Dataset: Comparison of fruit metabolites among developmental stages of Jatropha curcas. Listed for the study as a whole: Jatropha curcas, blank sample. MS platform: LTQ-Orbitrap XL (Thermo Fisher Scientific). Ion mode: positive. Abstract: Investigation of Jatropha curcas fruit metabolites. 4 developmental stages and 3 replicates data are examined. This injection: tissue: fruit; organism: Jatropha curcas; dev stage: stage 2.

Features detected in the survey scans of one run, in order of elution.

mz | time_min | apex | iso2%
859.340 | 21.86 | 6.9e5 | 11
397.168 | 21.86 | 1.9e5 | -
601.118 | 21.86 | 1.7e5 | -
561.244 | 21.86 | 9.8e4 | -
643.129 | 21.89 | 1.2e5 | -
1189.324 | 21.89 | 8.5e4 | -
1123.678 | 21.92 | 8.7e4 | -
223.096 | 21.92 | 7.7e4 | -
331.154 | 21.94 | 5.5e5 | -
540.244 | 21.94 | 2.4e5 | -
241.107 | 21.94 | 2.0e5 | -
219.101 | 21.94 | 1.8e5 | -
521.129 | 21.94 | 1.5e5 | -
899.207 | 21.94 | 1.4e5 | -
676.274 | 21.94 | 1.4e5 | -
1027.271 | 21.94 | 1.3e5 | -
502.323 | 21.94 | 7.4e4 | -
479.154 | 21.94 | 7.0e4 | -
437.108 | 21.97 | 5.0e5 | -
594.269 | 21.97 | 2.1e5 | -
606.182 | 21.97 | 1.7e5 | -
571.144 | 21.97 | 1.1e5 | -
394.197 | 21.97 | 1.0e5 | -
533.259 | 21.97 | 8.3e4 | -
955.323 | 21.97 | 7.1e4 | -
415.158 | 21.97 | 6.4e4 | -
299.076 | 22.00 | 6.2e5 | -
1021.261 | 22.00 | 1.4e5 | -
433.096 | 22.00 | 1.3e5 | -
865.219 | 22.00 | 1.3e5 | -
889.177 | 22.00 | 1.0e5 | -
619.166 | 22.02 | 1.7e5 | -
885.228 | 22.02 | 1.4e5 | -
336.192 | 22.02 | 1.2e5 | -
287.149 | 22.02 | 8.8e4 | -
433.087 | 22.02 | 6.9e4 | -
228.131 | 22.02 | 6.6e4 | -
1373.232 | 22.05 | 5.8e5 | 25
153.127 | 22.05 | 1.5e5 | -
482.259 | 22.08 | 6.1e5 | -
465.233 | 22.08 | 4.6e5 | -
965.084 | 22.08 | 1.6e5 | 34
963.108 | 22.08 | 1.1e5 | 17
490.040 | 22.08 | 6.4e4 | -
445.302 | 22.10 | 1.4e5 | -
767.073 | 22.13 | 1.3e5 | -
977.087 | 22.13 | 1.1e5 | -
153.018 | 22.13 | 7.5e4 | -
235.185 | 22.13 | 7.2e4 | -
979.063 | 22.16 | 6.9e4 | -
130.008 | 22.19 | 1.7e5 | -
433.123 | 22.21 | 3.8e5 | -
433.100 | 22.21 | 3.4e5 | -
502.287 | 22.21 | 1.4e5 | -
433.139 | 22.21 | 1.1e5 | -
313.069 | 22.21 | 1.1e5 | -
433.089 | 22.21 | 1.0e5 | -
1387.212 | 22.24 | 5.3e5 | 32
256.547 | 22.24 | 1.9e5 | -
455.095 | 22.24 | 1.5e5 | -
889.177 | 22.24 | 1.2e5 | -
452.086 | 22.24 | 1.2e5 | -
264.533 | 22.24 | 8.6e4 | -
1026.469 | 22.24 | 7.1e4 | -
367.070 | 22.24 | 6.3e4 | -
433.096 | 22.27 | 1.8e5 | -
433.134 | 22.27 | 8.3e4 | -
517.542 | 22.35 | 7.6e4 | -
813.078 | 22.38 | 2.6e5 | 10
1000.126 | 22.38 | 8.3e4 | -
318.181 | 22.38 | 6.6e4 | -
426.233 | 22.41 | 5.2e5 | -
659.361 | 22.41 | 2.0e5 | -
153.127 | 22.41 | 7.2e4 | -
479.210 | 22.44 | 1.2e5 | -
462.698 | 22.44 | 1.1e5 | -
505.264 | 22.44 | 9.4e4 | -
619.093 | 22.47 | 1.4e5 | -
933.063 | 22.50 | 1.6e5 | 13
229.143 | 22.50 | 7.4e4 | -
323.112 | 22.50 | 7.1e4 | -
177.034 | 22.53 | 4.0e5 | -
533.259 | 22.53 | 1.6e5 | -
1030.137 | 22.53 | 7.1e4 | -
432.186 | 22.56 | 1.2e5 | -
397.149 | 22.56 | 8.5e4 | -
897.208 | 22.56 | 6.6e4 | -
177.034 | 22.62 | 4.3e5 | -
601.118 | 22.62 | 1.9e5 | -
463.123 | 22.62 | 8.4e4 | -
512.232 | 22.62 | 7.8e4 | -
303.050 | 22.62 | 7.5e4 | -
579.170 | 22.65 | 4.3e5 | -
1011.094 | 22.65 | 2.5e5 | 13
1198.143 | 22.65 | 7.5e4 | -
937.094 | 22.68 | 4.2e5 | 16
816.353 | 22.68 | 1.7e5 | -
511.224 | 22.68 | 1.0e5 | -
414.233 | 22.72 | 1.4e5 | -
130.008 | 22.75 | 2.2e5 | -
